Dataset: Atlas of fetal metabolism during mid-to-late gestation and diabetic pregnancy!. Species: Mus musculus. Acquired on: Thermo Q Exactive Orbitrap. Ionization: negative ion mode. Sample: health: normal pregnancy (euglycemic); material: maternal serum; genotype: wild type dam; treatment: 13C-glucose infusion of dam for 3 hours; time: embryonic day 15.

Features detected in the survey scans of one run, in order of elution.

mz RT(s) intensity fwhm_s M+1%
182.937 19 8.8e4 14 -
182.982 19 2.4e4 31 -
183.027 23 1.0e5 17 -
182.990 36 1.1e5 17 -
167.052 40 2.2e4 48 -
183.030 43 8.8e4 51 -
185.028 47 2.9e4 48 -
166.111 47 2.4e4 48 -
182.934 53 1.0e5 44 -
166.030 60 3.2e4 65 -
183.027 64 8.5e4 14 -
182.930 64 5.0e4 27 -
166.078 64 3.0e4 24 -
343.062 64 2.2e4 54 -
172.956 67 1.8e5 65 -
182.971 67 7.8e4 54 -
182.996 67 2.7e4 27 -
569.261 80 3.7e5 12 -
485.134 86 6.2e5 22 -
857.515 86 5.1e5 12 -
564.341 86 3.9e5 20 -
485.192 86 3.9e5 20 -
547.245 89 5.9e5 25 -
293.177 89 5.0e5 25 -
96.285 89 3.5e5 22 -
367.356 89 3.4e5 17 -
326.146 89 3.3e5 25 -
121.572 89 3.3e5 28 -
297.279 89 3.2e5 19 -
892.567 89 3.0e5 19 -
339.325 89 2.3e5 33 -
96.397 89 2.2e5 19 -
281.372 92 5.5e5 14 -
335.151 92 5.2e5 14 -
281.301 92 5.0e5 19 -
309.278 92 4.9e5 28 -
255.175 92 4.2e5 19 -
307.193 92 3.2e5 22 -
70.816 92 2.6e5 16 -
96.284 92 1.7e5 17 -
227.219 95 6.1e5 19 -
547.142 95 6.1e5 28 -
326.269 95 5.1e5 27 -
344.152 95 4.9e5 16 -
428.206 95 4.4e5 22 -
331.263 95 4.0e5 22 -
278.370 95 4.0e5 19 -
546.932 95 3.6e5 19 -
91.242 95 3.6e5 25 -
483.262 95 3.4e5 19 -
283.310 95 2.9e5 25 -
136.821 95 2.7e5 22 -
70.312 95 1.9e5 14 -
182.987 95 1.4e5 32 -
295.226 97 5.8e5 19 -
299.258 97 5.8e5 16 -
336.326 97 5.6e5 28 -
871.464 97 5.6e5 14 -
279.105 97 5.6e5 14 -
346.176 97 5.1e5 14 -
239.200 97 5.1e5 19 -
536.502 97 5.1e5 16 -
283.134 97 4.8e5 28 -
277.143 97 3.4e5 14 -
281.120 97 3.2e5 19 -
489.291 97 3.0e5 25 -
896.590 97 3.0e5 28 -
265.216 97 2.9e5 14 -
249.149 97 2.5e5 36 -
840.534 97 2.3e5 25 -
313.237 100 6.4e5 16 -
329.231 100 6.3e5 16 -
227.154 100 6.0e5 16 -
223.169 100 5.8e5 16 -
239.128 100 4.7e5 19 -
215.164 100 4.6e5 19 -
280.299 100 4.6e5 16 -
280.330 100 3.9e5 22 -
227.249 100 3.6e5 16 -
278.123 100 3.3e5 25 -
481.310 100 2.6e5 25 -
235.169 100 2.3e5 39 -
796.524 100 2.1e5 16 -
278.198 103 5.7e5 22 -
243.195 103 5.5e5 16 -
324.217 103 5.3e5 17 -
412.175 103 5.3e5 16 -
183.137 103 5.3e5 11 -
341.279 103 5.2e5 19 -
287.221 103 4.7e5 14 -
240.159 103 4.6e5 19 -
210.148 103 4.4e5 19 -
429.154 103 4.1e5 19 -
485.421 103 3.6e5 28 -
252.232 103 3.2e5 14 -
139.111 103 3.1e5 14 -
315.252 103 3.0e5 14 -
149.023 103 2.7e5 17 -
233.154 103 2.0e5 11 -
339.227 106 5.3e5 22 -
